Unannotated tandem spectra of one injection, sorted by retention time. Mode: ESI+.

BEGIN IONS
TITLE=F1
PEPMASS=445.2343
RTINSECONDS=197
59.0648 25
59.0778 12
341.0121 12
429.0874 19
445.2280 82
445.2370 100
END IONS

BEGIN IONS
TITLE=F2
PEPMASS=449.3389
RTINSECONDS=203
59.0636 40
449.3364 90
449.3424 100
END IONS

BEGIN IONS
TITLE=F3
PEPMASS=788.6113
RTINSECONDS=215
89.0635 3
788.6102 100
END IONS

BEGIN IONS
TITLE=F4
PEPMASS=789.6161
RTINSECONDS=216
59.0595 5
133.0907 5
697.3548 5
701.8468 5
707.7283 5
714.5328 5
727.7364 5
727.9423 5
787.1375 10
789.6050 70
789.6129 100
789.6208 65
END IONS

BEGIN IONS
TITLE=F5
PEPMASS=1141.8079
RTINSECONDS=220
1141.6696 3
1141.6982 6
1141.7699 9
1141.7794 39
1141.7985 48
1141.8176 100
1141.8271 69
1141.8414 52
1141.8606 35
1141.8701 26
1141.8988 9
1141.9274 6
1142.0325 6
1142.2568 3
END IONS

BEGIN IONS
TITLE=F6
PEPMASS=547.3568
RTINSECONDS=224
125.0291 5
178.1115 5
487.2299 5
487.3110 5
487.3578 5
488.2503 5
488.2784 5
530.4276 10
547.3547 100
END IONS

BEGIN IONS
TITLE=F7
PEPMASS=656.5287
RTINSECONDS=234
185.0777 3
639.5248 6
656.5189 100
656.5298 83
END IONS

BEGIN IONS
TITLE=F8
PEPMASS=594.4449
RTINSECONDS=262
59.0690 5
559.4723 14
577.4673 9
585.9286 14
594.4410 81
594.4479 100
END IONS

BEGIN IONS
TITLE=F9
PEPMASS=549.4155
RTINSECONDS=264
489.2403 8
540.8784 8
540.9047 16
540.9112 12
540.9539 8
549.4092 100
549.4191 69
END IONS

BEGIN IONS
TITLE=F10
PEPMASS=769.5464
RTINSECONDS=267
177.1170 7
708.0894 13
769.5536 100
END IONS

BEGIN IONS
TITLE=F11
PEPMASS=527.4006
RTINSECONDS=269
510.4061 7
518.8743 7
518.8840 18
518.9033 15
518.9097 15
519.3829 11
519.3958 11
527.3992 100
527.4056 71
END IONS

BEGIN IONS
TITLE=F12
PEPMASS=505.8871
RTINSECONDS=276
59.0615 4
497.3682 19
497.3808 15
497.3903 12
497.8851 8
505.8869 100
505.8932 65
END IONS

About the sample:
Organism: Homo sapiens
Preparation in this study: Plasma lipid extraction; UPLC (ACQUITY H-Class) coupled to TripleTOF 5600 mass spectrometer.
Material: plasma
Dataset: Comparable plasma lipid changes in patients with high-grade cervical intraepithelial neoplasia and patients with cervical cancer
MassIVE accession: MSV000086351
